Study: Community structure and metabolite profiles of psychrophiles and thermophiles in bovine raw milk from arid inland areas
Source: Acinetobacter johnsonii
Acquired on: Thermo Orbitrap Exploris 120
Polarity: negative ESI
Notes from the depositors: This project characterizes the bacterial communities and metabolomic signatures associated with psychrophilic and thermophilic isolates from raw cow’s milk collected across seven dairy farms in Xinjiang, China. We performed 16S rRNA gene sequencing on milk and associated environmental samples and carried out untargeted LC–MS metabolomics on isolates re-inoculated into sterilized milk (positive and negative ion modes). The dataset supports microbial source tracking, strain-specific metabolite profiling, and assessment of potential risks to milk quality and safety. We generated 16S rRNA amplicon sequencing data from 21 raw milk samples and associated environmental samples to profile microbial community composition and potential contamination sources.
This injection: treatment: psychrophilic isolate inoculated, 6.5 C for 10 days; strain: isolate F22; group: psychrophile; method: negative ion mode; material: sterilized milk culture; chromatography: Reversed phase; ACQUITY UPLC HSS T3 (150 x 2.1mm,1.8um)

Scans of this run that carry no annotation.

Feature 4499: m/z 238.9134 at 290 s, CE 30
- s [> 50 %]: 116.9292	194.9069
- m [10–50 %]: 80.9581	98.0254	142.9261

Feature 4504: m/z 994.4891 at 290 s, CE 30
- s [> 50 %]: 121.3060	142.9413	385.7601	988.0032

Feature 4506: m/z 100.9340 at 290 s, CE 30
- s [> 50 %]: 100.9340
- w [≤ 10 %]: 57.0348	59.0141	73.0298

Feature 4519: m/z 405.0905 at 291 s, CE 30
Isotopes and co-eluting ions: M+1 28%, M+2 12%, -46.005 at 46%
- s [> 50 %]: 226.9885	269.0357
- m [10–50 %]: 118.8516	174.8837	354.0676

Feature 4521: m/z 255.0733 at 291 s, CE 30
- s [> 50 %]: 65.0238

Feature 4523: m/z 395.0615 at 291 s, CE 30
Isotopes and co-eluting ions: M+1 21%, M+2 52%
- s [> 50 %]: 253.2530	330.0772

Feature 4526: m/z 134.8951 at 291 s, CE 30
- s [> 50 %]: 134.8952
- w [≤ 10 %]: 134.0479	134.8676	134.9220	134.9390	135.0320	135.0459

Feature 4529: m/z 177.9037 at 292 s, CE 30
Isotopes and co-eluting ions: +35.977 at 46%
- s [> 50 %]: 177.9040
- m [10–50 %]: 43.5989	67.6988	115.2724	129.6624	146.0773	151.3268	169.6134

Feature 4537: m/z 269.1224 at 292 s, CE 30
- s [> 50 %]: 269.1226
- m [10–50 %]: 201.0406
- w [≤ 10 %]: 200.8824	220.7731

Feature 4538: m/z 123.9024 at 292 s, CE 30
- s [> 50 %]: 123.9027
- m [10–50 %]: 94.0300
- w [≤ 10 %]: 52.4836	81.1526

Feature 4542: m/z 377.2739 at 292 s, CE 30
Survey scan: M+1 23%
- s [> 50 %]: 56.9413	58.5837	77.1886	77.2422	104.5643	126.3479	249.1852

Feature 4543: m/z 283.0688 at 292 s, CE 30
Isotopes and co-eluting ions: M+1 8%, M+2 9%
- s [> 50 %]: 80.9655
- m [10–50 %]: 265.1819
- w [≤ 10 %]: 96.8598	132.9134	219.0928	270.8592

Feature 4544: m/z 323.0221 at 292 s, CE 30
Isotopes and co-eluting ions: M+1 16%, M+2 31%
- s [> 50 %]: 67.9074	149.0883	166.5989

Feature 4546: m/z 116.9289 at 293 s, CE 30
- s [> 50 %]: 116.9290
- w [≤ 10 %]: 73.0298	99.9261

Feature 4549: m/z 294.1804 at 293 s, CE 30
- s [> 50 %]: 193.1601	276.8212
- m [10–50 %]: 116.9287	194.1640	221.1549	236.1080	237.1097	249.1878

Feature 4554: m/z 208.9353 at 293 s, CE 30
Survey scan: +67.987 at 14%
- s [> 50 %]: 50.9619	54.8868	73.8014	82.7701	122.2352

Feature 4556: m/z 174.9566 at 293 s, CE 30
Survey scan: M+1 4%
- s [> 50 %]: 146.9617
- m [10–50 %]: 44.9984
- w [≤ 10 %]: 112.0488	118.9666	130.0597	174.9566

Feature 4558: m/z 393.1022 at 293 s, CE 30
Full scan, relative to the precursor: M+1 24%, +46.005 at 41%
- s [> 50 %]: 209.0485	337.6805	347.0127	375.0900

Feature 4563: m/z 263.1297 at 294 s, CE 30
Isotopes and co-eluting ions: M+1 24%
- s [> 50 %]: 219.1401	263.1312
- m [10–50 %]: 57.0647	152.1865

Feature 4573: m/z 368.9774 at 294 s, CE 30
- s [> 50 %]: 168.9899
- m [10–50 %]: 56.2155	59.3967	61.4183	80.3468	88.5845	129.3851	130.7919	218.9892	310.7862

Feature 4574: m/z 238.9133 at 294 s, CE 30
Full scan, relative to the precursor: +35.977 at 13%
- s [> 50 %]: 116.9292	194.9076
- m [10–50 %]: 134.9946	142.9267	191.9616	210.9302	217.1512

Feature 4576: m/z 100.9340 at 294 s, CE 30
- s [> 50 %]: 100.9340
- w [≤ 10 %]: 57.0347	59.0141	73.0298

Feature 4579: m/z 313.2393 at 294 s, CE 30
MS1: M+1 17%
- s [> 50 %]: 313.2413
- m [10–50 %]: 63.5645	95.6575	116.9324	226.5492

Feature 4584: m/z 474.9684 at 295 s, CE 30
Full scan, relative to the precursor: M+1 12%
- s [> 50 %]: 51.5235	61.5472	68.8925	80.4636	107.4450	432.2932

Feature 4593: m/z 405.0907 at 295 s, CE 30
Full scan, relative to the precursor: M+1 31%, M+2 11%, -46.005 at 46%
- s [> 50 %]: 118.6102	226.9880	269.0352
- m [10–50 %]: 94.4752	98.7742	343.6184

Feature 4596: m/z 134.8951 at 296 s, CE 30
- s [> 50 %]: 134.8952
- w [≤ 10 %]: 134.0479	134.8677	134.9220	134.9397	135.0316	135.0459

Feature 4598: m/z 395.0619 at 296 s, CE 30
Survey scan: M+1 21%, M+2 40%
- s [> 50 %]: 68.2250	68.5098	116.9297	137.0507	213.1250

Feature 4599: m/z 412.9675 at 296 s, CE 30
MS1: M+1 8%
- s [> 50 %]: 91.8916	168.9890	243.2619	303.0321

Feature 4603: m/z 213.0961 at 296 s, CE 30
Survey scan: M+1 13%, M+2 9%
- s [> 50 %]: 213.0953
- m [10–50 %]: 84.9757	163.0884	177.9052

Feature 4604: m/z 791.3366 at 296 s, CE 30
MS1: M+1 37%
- s [> 50 %]: 85.0299	103.0407
- m [10–50 %]: 132.9782	246.6262

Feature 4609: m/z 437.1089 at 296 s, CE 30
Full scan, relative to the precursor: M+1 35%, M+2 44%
- s [> 50 %]: 59.1908	59.6405	65.0332	69.7703	75.4356	151.8004	165.8681	172.6749	223.8195

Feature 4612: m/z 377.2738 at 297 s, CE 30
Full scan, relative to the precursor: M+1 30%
- s [> 50 %]: 116.9292	188.2319
- m [10–50 %]: 55.5033	64.1631	77.4205	172.1315	172.2903

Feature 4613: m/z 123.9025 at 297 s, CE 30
- s [> 50 %]: 123.9025
- w [≤ 10 %]: 105.9456

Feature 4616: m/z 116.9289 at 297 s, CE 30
- s [> 50 %]: 116.9290
- w [≤ 10 %]: 73.0298	99.9262

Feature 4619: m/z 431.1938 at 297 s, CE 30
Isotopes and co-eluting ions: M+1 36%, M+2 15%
- s [> 50 %]: 431.1949
- m [10–50 %]: 114.0332	116.9292	178.2311	304.9797	413.1859

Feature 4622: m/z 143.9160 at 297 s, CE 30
- s [> 50 %]: 99.9262
- m [10–50 %]: 143.9169
- w [≤ 10 %]: 100.9343

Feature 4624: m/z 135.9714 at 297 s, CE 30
- s [> 50 %]: 135.9717
- m [10–50 %]: 87.0045

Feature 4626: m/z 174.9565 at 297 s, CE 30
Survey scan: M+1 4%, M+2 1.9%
- s [> 50 %]: 146.9617
- m [10–50 %]: 44.9984
- w [≤ 10 %]: 112.0488	118.9667	130.0597	156.9454	174.9567

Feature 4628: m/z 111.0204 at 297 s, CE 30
- s [> 50 %]: 111.0201
- m [10–50 %]: 41.9988	62.9607	95.9485

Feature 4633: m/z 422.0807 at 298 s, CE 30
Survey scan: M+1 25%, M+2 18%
- s [> 50 %]: 61.9889	66.7331	69.6300	111.6320	116.9656	159.7265	167.2625

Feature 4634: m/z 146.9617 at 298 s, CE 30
- s [> 50 %]: 44.9984	118.9669
- m [10–50 %]: 84.9998	108.8724

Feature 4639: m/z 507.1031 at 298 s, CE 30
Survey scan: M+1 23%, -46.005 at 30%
- s [> 50 %]: 83.9049	307.0387	367.0621	461.1014	488.8865
- m [10–50 %]: 114.1194	165.1129

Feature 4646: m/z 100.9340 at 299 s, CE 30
- s [> 50 %]: 100.9340
- w [≤ 10 %]: 57.0348	59.0140	73.0298

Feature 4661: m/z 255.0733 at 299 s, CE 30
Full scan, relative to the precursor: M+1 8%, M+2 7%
- s [> 50 %]: 98.0252

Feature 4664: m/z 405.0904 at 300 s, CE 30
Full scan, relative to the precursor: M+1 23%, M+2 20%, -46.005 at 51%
- s [> 50 %]: 226.9891	269.0360
- m [10–50 %]: 69.0318	252.7661

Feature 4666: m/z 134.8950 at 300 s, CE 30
- s [> 50 %]: 134.8951
- w [≤ 10 %]: 134.0478	134.8676	134.9165	134.9221	134.9391	135.0316	135.0457

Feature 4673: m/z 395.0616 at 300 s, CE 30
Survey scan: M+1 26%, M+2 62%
- s [> 50 %]: 50.6615	54.7509	116.9288	131.7219	158.7247	168.7753	258.2815

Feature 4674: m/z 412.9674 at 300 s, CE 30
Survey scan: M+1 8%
- s [> 50 %]: 73.2419	83.0348	99.9096	194.5521	219.3148	371.4629

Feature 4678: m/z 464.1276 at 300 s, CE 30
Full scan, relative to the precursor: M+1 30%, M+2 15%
- s [> 50 %]: 61.9887	344.3360
- m [10–50 %]: 57.5093	74.6589	202.0573

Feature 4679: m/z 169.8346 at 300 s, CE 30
- s [> 50 %]: 125.0248	134.8662
- m [10–50 %]: 75.9901	132.8677	169.8339

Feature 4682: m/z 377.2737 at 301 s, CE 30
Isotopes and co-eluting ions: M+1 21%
- s [> 50 %]: 57.2822	83.2485	116.9295	150.8498	151.6336	211.0943	266.6669

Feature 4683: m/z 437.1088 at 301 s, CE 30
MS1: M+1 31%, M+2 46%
- s [> 50 %]: 74.9156	149.1246	170.6336	286.3820	316.0583

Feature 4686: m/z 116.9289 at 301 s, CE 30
- s [> 50 %]: 116.9290
- w [≤ 10 %]: 73.0299	99.9261

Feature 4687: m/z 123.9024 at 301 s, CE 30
- s [> 50 %]: 123.9025
- w [≤ 10 %]: 67.0554	94.0305

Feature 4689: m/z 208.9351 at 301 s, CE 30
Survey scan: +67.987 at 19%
- s [> 50 %]: 78.1063	107.2328	110.8150	191.2391	199.0423

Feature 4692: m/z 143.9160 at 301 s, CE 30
- s [> 50 %]: 99.9260
- m [10–50 %]: 100.9343	143.9166
- w [≤ 10 %]: 113.8388

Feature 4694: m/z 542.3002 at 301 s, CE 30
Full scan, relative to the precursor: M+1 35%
- s [> 50 %]: 61.9888	179.5960	343.1510	527.2703

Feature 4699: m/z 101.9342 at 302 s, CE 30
- s [> 50 %]: 101.9341
- m [10–50 %]: 59.0142	73.0299
- w [≤ 10 %]: 42.9548

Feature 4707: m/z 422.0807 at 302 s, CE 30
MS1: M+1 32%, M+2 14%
- s [> 50 %]: 61.9887	210.2659	313.1197
- m [10–50 %]: 123.1612

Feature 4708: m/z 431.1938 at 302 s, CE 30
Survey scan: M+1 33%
- s [> 50 %]: 431.1951
- m [10–50 %]: 54.1869	54.4964	55.3471	77.7448	116.8286	116.9293	175.6181

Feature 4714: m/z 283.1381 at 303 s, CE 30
- s [> 50 %]: 283.1388
- m [10–50 %]: 51.0449	116.9294	171.1122	265.1801

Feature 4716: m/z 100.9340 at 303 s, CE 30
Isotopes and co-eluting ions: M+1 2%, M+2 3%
- s [> 50 %]: 100.9340
- w [≤ 10 %]: 57.0347	59.0140	73.0298

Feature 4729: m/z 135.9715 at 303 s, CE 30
- s [> 50 %]: 135.9712
- m [10–50 %]: 45.0009

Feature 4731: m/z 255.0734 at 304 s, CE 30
- s [> 50 %]: 98.0251	237.8704

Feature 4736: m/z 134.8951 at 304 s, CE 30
- s [> 50 %]: 134.8951
- w [≤ 10 %]: 134.0476	134.8675	134.9167	134.9221	134.9397	135.0317	135.0459

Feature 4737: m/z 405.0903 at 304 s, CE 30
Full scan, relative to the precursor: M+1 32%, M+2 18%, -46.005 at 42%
- s [> 50 %]: 113.0437	226.9894	269.0349	272.7332
- m [10–50 %]: 174.0783	250.8278

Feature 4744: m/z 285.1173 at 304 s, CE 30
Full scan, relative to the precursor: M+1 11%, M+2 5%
- s [> 50 %]: 285.1175
- w [≤ 10 %]: 63.9171	69.0632	72.9914	148.8635

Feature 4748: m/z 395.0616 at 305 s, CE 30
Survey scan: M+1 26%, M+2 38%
- s [> 50 %]: 72.1165	73.4179	116.9291	169.5264	253.0793	386.3352

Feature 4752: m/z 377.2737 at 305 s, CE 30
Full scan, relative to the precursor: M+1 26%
- s [> 50 %]: 60.3755

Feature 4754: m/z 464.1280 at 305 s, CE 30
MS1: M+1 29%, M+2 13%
- s [> 50 %]: 61.9887
- m [10–50 %]: 70.0719	164.1709	251.1027

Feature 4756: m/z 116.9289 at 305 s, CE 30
- s [> 50 %]: 116.9290
- w [≤ 10 %]: 73.0299	99.9261

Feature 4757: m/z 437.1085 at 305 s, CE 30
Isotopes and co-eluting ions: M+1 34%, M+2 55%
- s [> 50 %]: 118.3442	124.0161	298.6413	418.4973

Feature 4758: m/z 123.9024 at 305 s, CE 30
- s [> 50 %]: 123.9025
- w [≤ 10 %]: 52.8017	75.8000

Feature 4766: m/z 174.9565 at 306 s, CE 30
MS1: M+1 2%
- s [> 50 %]: 146.9617
- m [10–50 %]: 44.9984
- w [≤ 10 %]: 112.0493	116.9288	118.9666	130.0599	155.9478	174.9566
